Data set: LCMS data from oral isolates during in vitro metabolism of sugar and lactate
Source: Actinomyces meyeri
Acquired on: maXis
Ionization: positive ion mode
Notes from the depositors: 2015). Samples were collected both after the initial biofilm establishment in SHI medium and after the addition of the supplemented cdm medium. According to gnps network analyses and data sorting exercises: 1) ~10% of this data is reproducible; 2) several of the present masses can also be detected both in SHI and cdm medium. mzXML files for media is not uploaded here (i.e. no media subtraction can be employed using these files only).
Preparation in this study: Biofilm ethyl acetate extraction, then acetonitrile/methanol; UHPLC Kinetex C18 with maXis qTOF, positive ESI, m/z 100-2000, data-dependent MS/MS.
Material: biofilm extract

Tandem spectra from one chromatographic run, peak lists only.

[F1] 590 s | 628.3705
Peak m/z | Relative [%]
----- | -----
466.2115 | 15.6
458.2745 | 16.3
439.0407 | 15.6
366.1352 | 16.9
328.2344 | 28.5
327.2278 | 100.0
326.2226 | 24.0
206.0828 | 42.8
188.0804 | 19.4
140.0667 | 21.2

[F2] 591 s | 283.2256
Peak m/z | Relative [%]
----- | -----
283.2232 | 100.0
263.2379 | 14.0
255.0663 | 16.8
252.1474 | 13.8
246.0472 | 20.1
245.2243 | 25.8
185.1127 | 15.0
151.1206 | 13.0
143.0811 | 16.8
137.0961 | 13.2

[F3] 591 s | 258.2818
Peak m/z | Relative [%]
----- | -----
258.2784 | 100.0
256.2973 | 8.1
235.0995 | 10.4
234.1180 | 8.6
222.9481 | 8.2
215.0408 | 13.0
213.0928 | 11.2
196.0825 | 9.6
174.9558 | 8.5
121.0965 | 7.4

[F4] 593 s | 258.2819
Peak m/z | Relative [%]
----- | -----
258.2791 | 100.0
253.9646 | 7.6
247.1133 | 9.6
241.1552 | 7.6
184.9448 | 7.8
165.0190 | 7.8
136.9337 | 7.6
134.9398 | 8.7
133.0691 | 7.3
103.0571 | 8.1

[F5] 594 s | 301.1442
Peak m/z | Relative [%]
----- | -----
301.1418 | 100.0
299.2000 | 10.1
281.1849 | 5.4
228.9759 | 4.5
211.1478 | 4.4
193.1617 | 5.0
190.9662 | 4.8
147.1218 | 4.2
135.1155 | 4.4
107.0797 | 4.1

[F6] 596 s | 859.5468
Peak m/z | Relative [%]
----- | -----
859.5408 | 100.0
752.9774 | 11.8
748.0868 | 14.6
564.7825 | 13.5
546.7483 | 12.6
507.8286 | 12.6
452.2488 | 11.6
393.4326 | 18.8
317.1244 | 14.6
167.1091 | 12.9

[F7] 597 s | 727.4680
Peak m/z | Relative [%]
----- | -----
727.4598 | 100.0
723.4822 | 9.5
644.0155 | 9.9
589.5529 | 13.8
582.4224 | 10.2
424.2225 | 9.3
354.4123 | 10.1
262.1163 | 11.9
170.8707 | 9.5
109.0991 | 9.8

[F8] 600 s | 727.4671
Peak m/z | Relative [%]
----- | -----
727.4583 | 100.0
595.2828 | 4.6
589.5458 | 3.6
577.8066 | 4.0
478.2470 | 3.8
408.4997 | 3.8
364.3838 | 3.6
340.2926 | 4.0
216.1044 | 3.6
175.9655 | 4.1

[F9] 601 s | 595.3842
Peak m/z | Relative [%]
----- | -----
595.3778 | 100.0
540.3548 | 13.7
527.4014 | 11.6
441.0236 | 9.2
339.0895 | 9.5
323.1946 | 12.5
259.1188 | 9.7
237.1208 | 11.1
236.0862 | 14.4
232.0913 | 9.7

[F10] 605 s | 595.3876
Peak m/z | Relative [%]
----- | -----
595.3800 | 100.0
509.2712 | 5.8
451.0988 | 3.0
327.2298 | 14.3
291.2304 | 3.1
234.0724 | 3.1
231.2160 | 3.1
203.1483 | 3.4
189.0215 | 2.9
112.0583 | 3.6

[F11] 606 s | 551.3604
Peak m/z | Relative [%]
----- | -----
551.3549 | 100.0
357.2319 | 5.6
327.2339 | 5.6
288.1683 | 4.9
250.1763 | 5.6
215.0917 | 5.0
171.0635 | 6.1
155.0728 | 5.2
149.0993 | 4.9
127.0339 | 5.5

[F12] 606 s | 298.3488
Peak m/z | Relative [%]
----- | -----
298.3488 | 100.0
281.1927 | 15.9
273.9628 | 7.4
258.2762 | 16.2
257.2453 | 20.6
245.1402 | 8.2
221.0386 | 7.4
159.0810 | 8.3
140.9184 | 8.2
111.0766 | 7.7

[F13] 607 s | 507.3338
Peak m/z | Relative [%]
----- | -----
507.3284 | 100.0
421.2207 | 12.9
391.9265 | 11.0
335.3437 | 11.5
263.1195 | 10.9
198.1530 | 10.1
184.0771 | 10.2
171.0597 | 11.6
155.0653 | 9.8
127.0362 | 10.4

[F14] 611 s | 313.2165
Peak m/z | Relative [%]
----- | -----
313.2133 | 100.0
311.1984 | 10.9
297.0976 | 11.6
291.6835 | 14.7
254.9232 | 13.1
252.8968 | 14.7
231.8912 | 10.9
189.0897 | 14.4
139.9630 | 11.6
118.9229 | 11.2

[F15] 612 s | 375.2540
Peak m/z | Relative [%]
----- | -----
375.2497 | 100.0
373.2698 | 12.2
340.3770 | 13.7
340.1530 | 14.6
294.8994 | 13.9
282.0388 | 11.6
240.0133 | 12.4
225.1434 | 16.2
220.9319 | 12.9
133.9867 | 14.8

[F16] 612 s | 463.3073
Peak m/z | Relative [%]
----- | -----
463.3020 | 100.0
345.2407 | 6.1
325.2167 | 5.0
262.9869 | 5.5
224.0875 | 5.3
199.1064 | 5.4
187.9939 | 6.5
171.0685 | 5.9
157.0865 | 5.5
143.0501 | 6.2

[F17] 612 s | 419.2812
Peak m/z | Relative [%]
----- | -----
419.2769 | 100.0
378.7650 | 9.6
355.1469 | 8.8
335.8830 | 8.8
324.9799 | 8.8
265.2639 | 9.0
220.9407 | 9.1
204.0624 | 8.8
156.0755 | 10.2
131.0451 | 8.8

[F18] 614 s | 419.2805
Peak m/z | Relative [%]
----- | -----
403.2632 | 66.7
359.2165 | 65.6
357.2014 | 65.6
342.2078 | 65.6
293.1316 | 100.0
287.8775 | 73.6
265.9969 | 73.6
233.1262 | 70.1
155.0082 | 77.0
135.0045 | 66.7

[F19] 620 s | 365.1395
Peak m/z | Relative [%]
----- | -----
365.1371 | 100.0
363.1500 | 8.0
339.2337 | 10.0
327.2310 | 45.3
325.2123 | 25.8
323.2581 | 11.1
287.3139 | 10.1
168.1501 | 11.1
160.0764 | 8.4
95.0486 | 9.6

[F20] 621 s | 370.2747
Peak m/z | Relative [%]
----- | -----
370.2699 | 44.4
356.0140 | 10.2
338.0005 | 14.4
328.9420 | 10.6
328.2338 | 70.6
327.2282 | 100.0
292.0153 | 12.1
245.1182 | 11.3
135.1202 | 11.1
122.0994 | 12.0

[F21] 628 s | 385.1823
Peak m/z | Relative [%]
----- | -----
385.1789 | 53.0
363.0478 | 13.7
345.2385 | 17.4
335.9670 | 13.5
328.2334 | 34.7
327.2290 | 100.0
325.2107 | 14.6
282.8015 | 15.0
209.1543 | 14.8
105.0730 | 14.6

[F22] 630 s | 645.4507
Peak m/z | Relative [%]
----- | -----
613.7834 | 18.1
608.1117 | 16.9
483.8734 | 22.8
392.9750 | 17.2
343.2189 | 48.9
341.2625 | 19.4
341.2083 | 59.5
339.1958 | 18.6
328.2372 | 29.4
327.2289 | 100.0

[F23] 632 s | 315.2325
Peak m/z | Relative [%]
----- | -----
315.2296 | 100.0
313.2080 | 10.5
274.0021 | 9.9
272.6960 | 11.9
255.1902 | 12.5
254.1189 | 10.2
201.0912 | 9.9
167.0834 | 10.5
156.9544 | 10.3
105.0363 | 8.8

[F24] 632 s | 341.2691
Peak m/z | Relative [%]
----- | -----
341.2670 | 100.0
339.1862 | 12.7
303.9354 | 16.9
303.1726 | 12.5
283.9070 | 15.0
274.9417 | 13.6
207.0385 | 16.3
173.1206 | 12.3
163.0767 | 31.1
105.0322 | 13.1

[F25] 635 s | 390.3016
Peak m/z | Relative [%]
----- | -----
390.2969 | 100.0
370.9587 | 11.7
366.9907 | 11.2
357.9994 | 9.9
331.2561 | 9.7
329.9968 | 10.8
329.2375 | 9.9
189.0159 | 10.8
149.0214 | 17.2
136.9260 | 11.9

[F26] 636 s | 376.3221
Peak m/z | Relative [%]
----- | -----
376.3193 | 100.0
374.2470 | 12.5
373.0007 | 11.5
349.9567 | 11.2
339.1884 | 11.7
331.9534 | 15.3
274.9285 | 10.4
214.8685 | 13.3
195.0950 | 12.1
100.9926 | 15.1

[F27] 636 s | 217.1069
Peak m/z | Relative [%]
----- | -----
217.1052 | 100.0
208.0362 | 10.9
203.0715 | 12.1
175.1585 | 14.7
147.0383 | 11.9
133.0071 | 12.5
129.9992 | 13.4
128.9869 | 13.4
119.0792 | 13.8
97.9931 | 11.3

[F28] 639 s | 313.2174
Peak m/z | Relative [%]
----- | -----
313.2127 | 100.0
311.2595 | 11.3
271.1071 | 12.5
250.9352 | 12.1
227.1185 | 12.9
211.0379 | 12.5
206.9267 | 13.1
189.0222 | 15.3
155.0826 | 13.3
138.0390 | 12.1

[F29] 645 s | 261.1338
Peak m/z | Relative [%]
----- | -----
259.2799 | 55.0
254.9327 | 56.8
236.1319 | 54.1
226.9626 | 51.4
209.0622 | 100.0
192.9985 | 60.4
189.0295 | 60.4
181.0681 | 64.9
173.1101 | 55.9
115.0569 | 53.2

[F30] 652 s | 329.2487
Peak m/z | Relative [%]
----- | -----
327.2277 | 100.0
307.9034 | 9.5
297.6775 | 8.9
290.0663 | 9.7
287.2698 | 9.7
286.3082 | 41.1
249.0849 | 10.4
239.1538 | 10.0
195.0387 | 14.6
148.9364 | 9.4

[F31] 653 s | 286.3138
Peak m/z | Relative [%]
----- | -----
269.2273 | 100.0
245.2335 | 61.1
239.1846 | 62.9
215.1428 | 76.8
201.0291 | 66.6
184.1224 | 58.3
171.1153 | 65.7
135.0762 | 62.9
133.1027 | 84.3
119.0878 | 60.2

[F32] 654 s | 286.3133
Peak m/z | Relative [%]
----- | -----
286.3113 | 100.0
271.2396 | 5.8
268.2994 | 5.6
263.9172 | 3.8
245.1992 | 3.8
237.9520 | 4.3
186.1375 | 3.8
157.1040 | 4.0
135.1148 | 6.4
121.1030 | 4.0

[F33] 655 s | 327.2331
Peak m/z | Relative [%]
----- | -----
325.2053 | 62.1
287.3150 | 60.0
286.3096 | 100.0
285.2832 | 62.8
262.7804 | 56.4
237.1054 | 43.6
203.1254 | 46.4
180.9153 | 44.3
121.0264 | 41.4
107.9670 | 47.2

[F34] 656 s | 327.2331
Peak m/z | Relative [%]
----- | -----
327.2283 | 100.0
325.2100 | 26.1
325.0983 | 10.9
311.9430 | 9.8
287.3088 | 10.5
286.3090 | 26.2
285.2793 | 11.2
216.9740 | 9.9
207.0337 | 9.7
184.0392 | 9.8

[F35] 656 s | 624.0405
Peak m/z | Relative [%]
----- | -----
624.0342 | 2.9
622.0291 | 100.0
558.0170 | 4.3
540.0060 | 11.7
477.9885 | 5.9
475.9930 | 4.6
457.9758 | 2.5
455.9843 | 3.4
393.9695 | 4.9
331.9530 | 4.5

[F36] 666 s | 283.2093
Peak m/z | Relative [%]
----- | -----
269.1157 | 46.2
259.1189 | 50.8
253.1628 | 100.0
251.0047 | 45.5
247.9901 | 48.5
217.1178 | 42.4
211.1479 | 62.1
172.1166 | 43.2
135.0462 | 43.2
127.1133 | 45.5

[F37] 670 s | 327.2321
Peak m/z | Relative [%]
----- | -----
327.2316 | 100.0
325.2100 | 70.9
293.2135 | 14.5
286.3085 | 32.4
268.8609 | 13.1
248.9687 | 14.3
225.1135 | 14.3
189.0213 | 14.5
143.0858 | 18.3
96.0895 | 14.8

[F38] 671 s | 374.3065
Peak m/z | Relative [%]
----- | -----
374.3012 | 100.0
339.0088 | 15.9
310.9878 | 11.7
247.9117 | 11.7
243.0444 | 12.8
239.0523 | 10.9
232.9045 | 11.2
184.0752 | 12.2
171.1206 | 10.7
142.9524 | 11.9

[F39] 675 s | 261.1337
Peak m/z | Relative [%]
----- | -----
261.1306 | 100.0
259.2843 | 15.5
258.2802 | 15.5
239.1417 | 18.6
222.1821 | 14.7
161.1383 | 16.2
145.0782 | 17.6
132.9704 | 15.9
105.0669 | 14.5
95.0914 | 16.4

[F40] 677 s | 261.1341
Peak m/z | Relative [%]
----- | -----
259.2803 | 76.3
259.0100 | 82.9
216.0781 | 85.5
207.0471 | 90.8
203.1369 | 71.0
201.8625 | 92.1
194.9444 | 80.3
184.9638 | 88.1
147.0818 | 100.0
140.9939 | 88.1

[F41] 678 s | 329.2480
Peak m/z | Relative [%]
----- | -----
329.2437 | 100.0
327.2270 | 26.7
303.0653 | 7.2
291.1896 | 7.2
287.3040 | 6.3
286.3083 | 8.1
205.8433 | 6.2
205.1957 | 7.2
203.0887 | 6.5
190.8838 | 6.9

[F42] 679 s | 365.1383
Peak m/z | Relative [%]
----- | -----
365.1366 | 100.0
363.1352 | 13.1
347.1888 | 14.1
329.9066 | 14.7
327.2255 | 18.4
325.2075 | 24.2
321.1217 | 13.4
309.2041 | 17.1
295.0087 | 14.5
234.9379 | 14.3

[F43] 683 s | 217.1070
Peak m/z | Relative [%]
----- | -----
217.1042 | 100.0
207.0242 | 9.0
193.1064 | 8.8
182.0951 | 8.8
169.0623 | 9.6
164.0999 | 10.1
155.0851 | 10.7
144.0540 | 10.7
129.0683 | 10.4
128.1092 | 9.9

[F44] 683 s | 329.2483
Peak m/z | Relative [%]
----- | -----
329.2448 | 100.0
327.2223 | 33.9
313.2393 | 9.0
287.3106 | 9.0
286.3108 | 14.9
204.0284 | 10.3
165.1596 | 11.0
157.0118 | 7.9
134.9236 | 8.7
125.9402 | 8.9

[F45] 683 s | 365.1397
Peak m/z | Relative [%]
----- | -----
365.1342 | 100.0
363.2488 | 10.3
336.2407 | 12.6
335.4019 | 10.7
326.2117 | 9.7
309.2145 | 11.7
303.1830 | 10.2
214.9211 | 12.1
184.0763 | 10.2
106.0791 | 10.7

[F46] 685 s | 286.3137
Peak m/z | Relative [%]
----- | -----
286.3105 | 100.0
284.2091 | 26.8
231.1765 | 6.7
189.0186 | 6.1
171.0789 | 5.9
157.0990 | 10.1
141.0718 | 5.7
135.0802 | 7.0
121.0658 | 6.4
95.0843 | 6.4

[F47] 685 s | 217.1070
Peak m/z | Relative [%]
----- | -----
217.1057 | 100.0
198.1388 | 6.1
180.9046 | 8.8
162.0718 | 12.4
128.9824 | 11.6
126.9539 | 11.2
100.9926 | 7.2

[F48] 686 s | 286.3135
Peak m/z | Relative [%]
----- | -----
286.3109 | 100.0
284.2072 | 8.2
269.2233 | 6.7
215.1867 | 6.4
198.9212 | 8.4
172.0818 | 7.6
171.0815 | 10.0
145.1045 | 6.6
121.1031 | 6.6
109.1043 | 6.5

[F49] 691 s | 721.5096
Peak m/z | Relative [%]
----- | -----
721.5019 | 100.0
685.9332 | 12.6
644.0072 | 12.4
635.4080 | 10.9
578.5096 | 11.0
488.9030 | 10.7
376.3288 | 10.9
295.8913 | 11.4
184.0748 | 10.5
174.1354 | 12.8

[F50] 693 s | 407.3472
Peak m/z | Relative [%]
----- | -----
397.3345 | 37.1
386.7741 | 43.4
361.1466 | 44.0
337.2047 | 39.6
295.1934 | 37.7
264.2676 | 100.0
228.1004 | 35.9
195.0914 | 42.8
184.0732 | 74.2
124.9972 | 35.2

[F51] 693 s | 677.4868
Peak m/z | Relative [%]
----- | -----
677.4823 | 100.0
602.8424 | 11.5
535.5012 | 11.5
330.2445 | 13.7
327.2441 | 10.3
325.2311 | 12.3
305.9963 | 10.3
264.0272 | 10.5
184.0743 | 12.1
134.9999 | 12.1

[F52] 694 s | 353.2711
Peak m/z | Relative [%]
----- | -----
353.2659 | 100.0
323.9010 | 21.3
313.9993 | 21.6
313.2873 | 19.0
288.9659 | 25.1
283.1865 | 20.9
184.0724 | 27.3
168.0831 | 24.1
137.1310 | 20.9
95.0836 | 20.3

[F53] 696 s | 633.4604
Peak m/z | Relative [%]
----- | -----
633.4534 | 100.0
631.4827 | 12.1
551.4679 | 15.8
454.9277 | 11.4
407.2577 | 16.6
397.8981 | 11.2
366.1372 | 14.9
353.1808 | 12.1
340.0283 | 13.6
328.2354 | 13.6

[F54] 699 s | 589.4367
Peak m/z | Relative [%]
----- | -----
587.4521 | 90.6
527.0356 | 100.0
501.0924 | 74.7
425.8061 | 85.3
419.1630 | 77.3
367.1927 | 86.7
315.8851 | 76.0
301.1245 | 69.3
266.7635 | 77.3
178.1288 | 76.0

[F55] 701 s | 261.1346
Peak m/z | Relative [%]
----- | -----
259.2050 | 100.0
259.1732 | 40.6
255.0217 | 32.9
243.2088 | 28.2
210.1023 | 40.0
195.0403 | 69.4
163.0055 | 30.6
132.9589 | 34.7
131.0907 | 30.0
121.0308 | 35.3

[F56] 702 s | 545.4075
Peak m/z | Relative [%]
----- | -----
545.4003 | 100.0
501.4802 | 12.8
484.1973 | 12.2
483.7464 | 10.8
469.2372 | 11.5
414.8391 | 11.0
360.8139 | 10.1
308.9031 | 11.2
263.2032 | 10.8
232.1397 | 10.1

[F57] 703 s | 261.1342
Peak m/z | Relative [%]
----- | -----
261.1311 | 100.0
259.2064 | 26.3
258.2834 | 8.2
244.2156 | 9.7
243.0600 | 12.3
224.0996 | 8.2
219.1666 | 9.9
216.1220 | 10.0
195.0401 | 14.4
180.9663 | 10.0

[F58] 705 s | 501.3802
Peak m/z | Relative [%]
----- | -----
501.3733 | 100.0
459.1100 | 9.0
456.9888 | 8.3
434.9097 | 8.9
425.2932 | 8.3
416.2104 | 9.2
371.2540 | 8.9
361.2565 | 10.3
195.0416 | 8.3
180.9663 | 9.3

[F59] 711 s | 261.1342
Peak m/z | Relative [%]
----- | -----
261.1306 | 100.0
259.2854 | 9.9
250.0032 | 10.0
225.0402 | 11.0
222.1762 | 9.2
207.1354 | 22.4
198.1978 | 8.7
196.0575 | 9.4
149.1236 | 11.2
105.0649 | 10.4

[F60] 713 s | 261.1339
Peak m/z | Relative [%]
----- | -----
261.1325 | 100.0
259.2022 | 10.6
217.1443 | 9.7
207.1388 | 12.2
194.9305 | 8.6
163.1505 | 10.9
145.1094 | 8.1
130.9996 | 8.0
112.9893 | 8.1
95.0836 | 8.0

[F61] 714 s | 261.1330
Peak m/z | Relative [%]
----- | -----
261.1317 | 100.0
246.1476 | 11.2
245.2377 | 10.9
225.8847 | 11.2
217.0944 | 10.5
207.1732 | 10.7
207.1445 | 13.5
205.1187 | 10.0
177.1582 | 11.6
135.0809 | 10.5

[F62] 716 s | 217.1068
Peak m/z | Relative [%]
----- | -----
217.1049 | 100.0
193.0014 | 8.4
184.1123 | 8.4
183.8936 | 6.6
176.1134 | 6.4
163.0895 | 8.1
159.0710 | 9.4
143.8822 | 7.0
98.0051 | 7.6

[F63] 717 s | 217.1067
Peak m/z | Relative [%]
----- | -----
217.1051 | 100.0
193.0042 | 8.9
191.0819 | 5.5
187.2036 | 4.8
162.1277 | 7.6
144.0732 | 6.8
132.8994 | 6.5
105.0731 | 11.3
98.9768 | 5.1
96.9891 | 9.1

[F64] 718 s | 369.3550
Peak m/z | Relative [%]
----- | -----
348.6587 | 39.2
328.2314 | 38.1
327.2290 | 37.0
324.6859 | 38.7
310.2188 | 38.1
309.2194 | 100.0
287.2751 | 53.1
161.1316 | 42.0
149.1289 | 52.5
133.1034 | 37.0

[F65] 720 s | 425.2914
Peak m/z | Relative [%]
----- | -----
425.2865 | 100.0
380.2384 | 6.1
379.0092 | 5.5
369.2111 | 6.1
321.2953 | 5.4
313.2088 | 5.6
288.2458 | 5.3
267.0205 | 6.2
235.0049 | 5.2
227.0104 | 5.3

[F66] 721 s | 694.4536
Peak m/z | Relative [%]
----- | -----
690.5680 | 73.0
650.4664 | 86.5
550.4825 | 82.0
499.8774 | 59.6
409.0870 | 67.4
367.1358 | 60.7
365.1398 | 100.0
337.2671 | 76.4
184.0717 | 61.8
133.0875 | 67.4

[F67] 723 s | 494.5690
Peak m/z | Relative [%]
----- | -----
494.5653 | 100.0
492.3065 | 10.9
453.2951 | 10.5
433.8023 | 11.3
419.8237 | 11.5
357.2092 | 11.3
318.6894 | 13.6
269.2398 | 14.8
133.0669 | 11.3
132.9911 | 11.9

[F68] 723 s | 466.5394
Peak m/z | Relative [%]
----- | -----
369.3469 | 78.3
362.4187 | 79.7
331.0172 | 94.2
319.1906 | 88.4
263.2389 | 76.8
242.2859 | 86.9
235.1423 | 82.6
226.9538 | 72.4
211.0757 | 100.0
145.0207 | 76.8

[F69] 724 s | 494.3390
Peak m/z | Relative [%]
----- | -----
470.9589 | 60.5
436.2928 | 45.6
412.3157 | 100.0
393.3065 | 56.2
381.3258 | 50.0
376.2982 | 50.0
371.2578 | 55.3
365.9887 | 57.0
240.0288 | 49.1
190.0872 | 55.3

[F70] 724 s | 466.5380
Peak m/z | Relative [%]
----- | -----
466.5313 | 100.0
420.5171 | 11.0
411.2112 | 10.4
406.1942 | 13.3
392.2810 | 10.6
331.0049 | 11.2
292.8661 | 12.1
233.9262 | 11.2
149.1332 | 10.6
135.0022 | 10.6

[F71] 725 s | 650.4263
Peak m/z | Relative [%]
----- | -----
650.4200 | 100.0
648.4882 | 4.5
648.4493 | 4.5
551.8326 | 4.5
495.2827 | 4.1
439.8793 | 4.1
326.2514 | 4.3
252.2612 | 4.4
174.0804 | 4.2
107.9650 | 4.4

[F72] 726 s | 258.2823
Peak m/z | Relative [%]
----- | -----
258.2809 | 100.0
215.9260 | 12.4
187.9885 | 31.1
161.1358 | 27.5
148.1215 | 24.9
147.1156 | 24.4

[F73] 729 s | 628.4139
Peak m/z | Relative [%]
----- | -----
628.4100 | 100.0
624.8132 | 4.4
597.6308 | 5.2
408.9747 | 3.8
342.2450 | 4.2
332.0102 | 4.2
292.9855 | 3.7
222.0398 | 4.1
177.1158 | 4.3
121.1010 | 4.5

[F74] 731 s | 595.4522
Peak m/z | Relative [%]
----- | -----
427.3150 | 11.8
354.9036 | 11.8
329.2478 | 14.2
327.2301 | 46.0
311.2324 | 35.1
310.2214 | 38.5
309.2197 | 100.0
287.1455 | 11.6
276.1543 | 12.8
166.0900 | 14.4

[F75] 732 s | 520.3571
Peak m/z | Relative [%]
----- | -----
520.3502 | 100.0
460.3233 | 12.9
438.3352 | 19.3
385.9606 | 10.2
331.2628 | 16.4
233.1293 | 10.4
226.9327 | 10.1
216.9243 | 9.9
203.0914 | 10.2
174.0514 | 11.1

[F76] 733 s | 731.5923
Peak m/z | Relative [%]
----- | -----
664.8223 | 12.9
591.5705 | 21.3
590.5480 | 27.4
589.5582 | 22.8
580.7715 | 11.0
550.4730 | 12.3
532.2939 | 11.4
309.2985 | 20.0
184.0726 | 100.0
135.0022 | 11.4

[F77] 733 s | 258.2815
Peak m/z | Relative [%]
----- | -----
258.2801 | 100.0
215.0553 | 31.5
197.1317 | 18.0
181.9475 | 26.5
177.1660 | 32.5
165.0471 | 16.5
139.1097 | 14.0

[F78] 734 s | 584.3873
Peak m/z | Relative [%]
----- | -----
584.3800 | 100.0
582.4067 | 3.4
581.3138 | 3.2
573.4017 | 2.9
536.3133 | 4.0
476.2913 | 3.3
395.0926 | 2.8
320.1833 | 2.9
299.0425 | 2.7
107.9671 | 2.8

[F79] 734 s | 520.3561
Peak m/z | Relative [%]
----- | -----
520.3502 | 100.0
517.4264 | 6.6
498.2724 | 8.8
461.3130 | 12.2
438.3239 | 7.7
405.1441 | 7.7
351.7873 | 7.1
273.1529 | 7.9
212.0657 | 13.3
190.0873 | 6.8

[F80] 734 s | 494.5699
Peak m/z | Relative [%]
----- | -----
494.5657 | 100.0
455.2930 | 9.2
438.3303 | 8.6
432.9530 | 8.1
363.9510 | 8.3
309.2868 | 19.7
266.2862 | 14.6
202.0839 | 15.1
184.0744 | 9.1
95.0856 | 8.8

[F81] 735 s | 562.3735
Peak m/z | Relative [%]
----- | -----
562.3675 | 100.0
560.4177 | 4.0
560.3782 | 2.8
559.8860 | 2.7
559.4101 | 2.8
439.2409 | 2.5
313.3120 | 2.0
277.9430 | 2.2
155.1000 | 2.3
109.1199 | 2.7

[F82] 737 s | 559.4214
Peak m/z | Relative [%]
----- | -----
559.4169 | 100.0
510.7883 | 13.6
506.1213 | 13.1
441.0528 | 13.6
318.2417 | 13.3
277.1405 | 16.4
257.9763 | 15.8
173.0770 | 47.8
139.1073 | 15.3
134.9999 | 12.8

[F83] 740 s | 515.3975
Peak m/z | Relative [%]
----- | -----
515.3930 | 100.0
512.7878 | 15.2
507.3403 | 11.0
477.3381 | 13.6
477.2760 | 11.0
472.2817 | 12.2
226.1810 | 10.6
223.1205 | 11.0
183.0337 | 12.6
177.1370 | 14.6

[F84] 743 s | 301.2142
Peak m/z | Relative [%]
----- | -----
301.2109 | 100.0
282.1928 | 9.3
278.8994 | 9.1
276.2613 | 9.9
259.2502 | 14.2
258.2491 | 19.3
257.2476 | 9.6
240.2414 | 12.4
128.8694 | 8.6
108.0871 | 9.1

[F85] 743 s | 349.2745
Peak m/z | Relative [%]
----- | -----
349.2694 | 100.0
347.2528 | 13.0
333.2784 | 10.5
311.2323 | 9.4
309.2181 | 12.8
302.2136 | 5.6
301.2134 | 11.9
239.2433 | 5.4
184.0717 | 7.6
95.0836 | 7.4

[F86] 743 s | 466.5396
Peak m/z | Relative [%]
----- | -----
466.5342 | 100.0
422.3148 | 7.3
413.8589 | 6.3
327.3055 | 7.8
321.0457 | 6.2
306.0974 | 6.2
265.1571 | 8.1
242.2830 | 12.7
207.9760 | 7.1
199.0496 | 6.2

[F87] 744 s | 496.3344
Peak m/z | Relative [%]
----- | -----
496.3292 | 40.1
494.5644 | 100.0
493.5303 | 3.8
479.2791 | 3.2
474.8106 | 3.6
419.2692 | 3.3
242.2779 | 3.3
195.0416 | 4.7
188.0813 | 3.7
184.8934 | 4.0

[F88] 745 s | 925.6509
Peak m/z | Relative [%]
----- | -----
925.6409 | 100.0
643.9957 | 13.4
459.3574 | 12.1
456.2490 | 14.1
440.0464 | 13.4
294.9543 | 15.4
263.0258 | 18.6
221.1658 | 12.3
195.0459 | 14.7
158.9680 | 14.5

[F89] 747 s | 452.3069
Peak m/z | Relative [%]
----- | -----
452.3029 | 100.0
450.4732 | 4.6
450.4225 | 8.8
450.2874 | 12.7
445.4524 | 5.5
441.3163 | 4.8
438.3196 | 4.6
365.3038 | 4.6
249.9149 | 4.9
135.0069 | 5.1

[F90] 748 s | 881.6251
Peak m/z | Relative [%]
----- | -----
881.6181 | 100.0
793.3090 | 12.3
618.8624 | 11.6
511.0044 | 11.6
494.5676 | 10.7
405.8653 | 11.6
349.0415 | 12.3
296.9670 | 11.2
261.1185 | 10.8
179.1157 | 10.8

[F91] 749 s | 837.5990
Peak m/z | Relative [%]
----- | -----
837.5898 | 100.0
835.6605 | 19.2
777.5818 | 5.1
751.4386 | 3.8
653.6110 | 12.6
652.5924 | 12.3
294.9577 | 4.2
185.0803 | 5.7
184.0728 | 15.1
146.9828 | 7.0

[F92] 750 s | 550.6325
Peak m/z | Relative [%]
----- | -----
529.6114 | 100.0
525.3378 | 96.6
481.7701 | 91.4
411.3830 | 84.5
309.9920 | 79.3
264.2635 | 82.8
246.9413 | 93.1
184.8880 | 79.3
184.0852 | 94.9
164.1051 | 82.8

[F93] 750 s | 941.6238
Peak m/z | Relative [%]
----- | -----
941.6121 | 100.0
871.0740 | 13.9
659.3538 | 30.7
565.4499 | 11.7
557.5134 | 13.6
495.5529 | 12.5
362.8697 | 13.4
327.8313 | 20.3
217.0563 | 11.7
195.0444 | 12.1

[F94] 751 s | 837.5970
Peak m/z | Relative [%]
----- | -----
837.5847 | 100.0
835.6627 | 53.0
654.5953 | 16.0
653.5973 | 19.7
652.6009 | 32.0
440.8484 | 11.4
265.9161 | 10.9
184.0740 | 32.0
159.9658 | 12.1
146.9819 | 16.8

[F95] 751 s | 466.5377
Peak m/z | Relative [%]
----- | -----
466.5342 | 100.0
431.2860 | 7.0
425.2237 | 6.7
424.3090 | 6.2
339.2877 | 7.4
264.9272 | 6.8
243.2867 | 15.3
193.1176 | 7.0
184.8530 | 6.4
135.0035 | 6.0

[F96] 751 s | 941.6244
Peak m/z | Relative [%]
----- | -----
941.6110 | 100.0
685.3702 | 7.9
660.3455 | 11.8
659.3615 | 9.0
656.3575 | 9.1
599.3787 | 7.9
529.1675 | 7.9
435.0843 | 9.0
331.0244 | 8.1
158.9631 | 9.3

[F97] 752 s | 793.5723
Peak m/z | Relative [%]
----- | -----
793.5621 | 100.0
790.5743 | 5.3
649.4518 | 4.1
542.2119 | 5.0
495.7170 | 3.9
367.1740 | 4.4
352.8670 | 4.0
184.0727 | 15.3
166.0305 | 4.2
164.0160 | 4.3

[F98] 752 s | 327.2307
Peak m/z | Relative [%]
----- | -----
325.2171 | 82.5
325.1668 | 73.0
325.1274 | 69.8
312.2422 | 74.6
298.1485 | 88.9
289.2562 | 100.0
287.3176 | 73.0
286.3063 | 82.5
271.2487 | 85.7
163.1454 | 85.7

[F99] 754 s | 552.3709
Peak m/z | Relative [%]
----- | -----
552.3690 | 52.3
550.6246 | 100.0
475.3399 | 7.0
460.3192 | 6.5
412.3825 | 7.9
298.3496 | 11.5
292.1174 | 6.5
264.2764 | 6.5
199.1515 | 8.4
130.0492 | 7.7

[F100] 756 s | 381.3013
Peak m/z | Relative [%]
----- | -----
381.2978 | 100.0
357.1925 | 5.8
339.1791 | 6.2
338.9911 | 4.2
311.1603 | 4.2
298.9809 | 4.4
154.0239 | 5.2
149.1286 | 4.2
107.9672 | 4.2
105.0700 | 7.0

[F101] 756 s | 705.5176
Peak m/z | Relative [%]
----- | -----
705.5132 | 100.0
703.5709 | 6.3
564.5412 | 8.3
563.5330 | 17.2
562.5327 | 9.5
561.5286 | 7.6
425.3307 | 6.5
385.2772 | 5.6
216.9188 | 8.2
184.0740 | 27.0

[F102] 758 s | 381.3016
Peak m/z | Relative [%]
----- | -----
381.2971 | 100.0
357.2019 | 5.1
343.2657 | 4.5
343.2215 | 3.9
339.1793 | 10.9
217.1444 | 4.7
195.0695 | 3.8
181.0280 | 4.1
171.9914 | 4.1
165.1700 | 4.6

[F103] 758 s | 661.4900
Peak m/z | Relative [%]
----- | -----
661.4838 | 100.0
659.4203 | 3.7
658.4143 | 3.4
656.5922 | 3.5
617.1808 | 4.4
607.3911 | 3.6
603.4443 | 3.0
360.2196 | 3.8
184.8936 | 3.0
107.9672 | 3.6

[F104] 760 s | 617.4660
Peak m/z | Relative [%]
----- | -----
617.4588 | 100.0
557.1660 | 5.3
540.0007 | 6.4
477.9843 | 8.2
436.3013 | 4.8
428.2535 | 5.9
413.9837 | 5.2
291.9474 | 5.8
289.9955 | 4.6
227.1217 | 5.2

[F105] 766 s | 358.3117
Peak m/z | Relative [%]
----- | -----
358.3082 | 100.0
356.2543 | 10.8
275.8896 | 9.8
267.2839 | 14.2
264.2633 | 11.6
230.8861 | 9.8
199.1486 | 12.2
184.0743 | 12.8
172.0773 | 13.0
134.9999 | 18.2

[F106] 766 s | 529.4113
Peak m/z | Relative [%]
----- | -----
529.4048 | 100.0
526.3461 | 12.4
517.0233 | 14.2
464.2111 | 11.1
420.0804 | 12.4
315.0192 | 12.6
226.9507 | 10.6
201.0968 | 12.6
161.0195 | 11.1
147.1131 | 11.1

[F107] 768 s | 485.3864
Peak m/z | Relative [%]
----- | -----
485.3797 | 100.0
481.8310 | 10.9
465.7302 | 10.5
451.8046 | 10.3
359.0167 | 8.9
357.9052 | 8.7
326.0643 | 8.4
216.9213 | 9.4
188.0840 | 9.4
181.0680 | 11.1

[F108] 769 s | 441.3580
Peak m/z | Relative [%]
----- | -----
441.3530 | 100.0
439.5025 | 16.0
439.3358 | 28.9
438.5037 | 28.9
420.3172 | 12.1
377.2215 | 12.7
348.1907 | 9.9
203.0830 | 11.9
185.0856 | 10.7
119.0836 | 11.9

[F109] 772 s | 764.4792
Peak m/z | Relative [%]
----- | -----
762.6039 | 26.7
760.5807 | 22.0
731.4729 | 16.2
730.9735 | 50.5
730.4742 | 58.1
725.5620 | 18.3
708.9470 | 13.5
703.5806 | 15.6
610.2690 | 16.8
184.0719 | 100.0

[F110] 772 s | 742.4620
Peak m/z | Relative [%]
----- | -----
742.4627 | 8.7
740.5275 | 12.6
739.5817 | 10.0
709.4654 | 50.3
708.9609 | 66.9
708.4613 | 100.0
680.5921 | 8.8
204.0941 | 9.1
185.0669 | 9.5
184.0772 | 12.4

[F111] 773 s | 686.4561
Peak m/z | Relative [%]
----- | -----
686.4500 | 100.0
684.5855 | 2.1
684.4703 | 2.2
683.9699 | 2.0
598.9749 | 2.1
508.8033 | 2.2
370.1243 | 2.1
320.8928 | 2.4
270.9901 | 2.2
184.0727 | 2.1

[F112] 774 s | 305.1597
Peak m/z | Relative [%]
----- | -----
303.2667 | 39.1
303.1518 | 67.2
290.8403 | 54.7
287.0818 | 85.9
258.2134 | 42.2
239.9799 | 46.9
218.9195 | 73.4
215.1374 | 100.0
159.1163 | 93.7

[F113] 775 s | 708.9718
Peak m/z | Relative [%]
----- | -----
708.9645 | 100.0
706.5795 | 24.5
705.9948 | 11.0
705.5847 | 50.6
641.4274 | 11.0
339.1888 | 9.7
185.0741 | 42.9
184.0735 | 80.8
146.9806 | 13.0
100.9847 | 9.6

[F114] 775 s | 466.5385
Peak m/z | Relative [%]
----- | -----
466.5328 | 100.0
451.4160 | 9.6
397.3476 | 8.9
381.3223 | 7.9
328.8954 | 8.5
286.3065 | 7.9
243.2824 | 8.1
204.1038 | 9.4
196.0380 | 7.6
135.0035 | 8.8

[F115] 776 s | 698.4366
Peak m/z | Relative [%]
----- | -----
696.4540 | 6.7
695.4532 | 5.0
665.9561 | 14.3
665.4422 | 45.8
664.9449 | 71.0
664.4446 | 100.0
561.5118 | 8.7
226.9583 | 4.9
200.9530 | 4.5
184.0756 | 23.8

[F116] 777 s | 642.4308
Peak m/z | Relative [%]
----- | -----
640.4634 | 73.0
639.9588 | 100.0
639.4268 | 75.3
588.4022 | 76.4
506.9660 | 73.0
377.2525 | 74.1
356.2993 | 68.5
343.1545 | 69.6
153.1431 | 68.5
149.1282 | 76.4

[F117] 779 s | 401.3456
Peak m/z | Relative [%]
----- | -----
390.2770 | 49.1
383.3383 | 55.0
368.0132 | 43.9
365.3247 | 50.9
184.0775 | 51.5
175.1157 | 52.1
161.0993 | 100.0
131.0888 | 67.8
109.1062 | 88.9
107.0870 | 43.3

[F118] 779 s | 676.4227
Peak m/z | Relative [%]
----- | -----
643.4446 | 23.4
642.9451 | 53.5
642.4422 | 100.0
641.3204 | 7.0
620.4066 | 6.5
540.9308 | 6.8
536.5214 | 8.1
535.5199 | 6.9
257.2143 | 7.4
200.9565 | 12.6
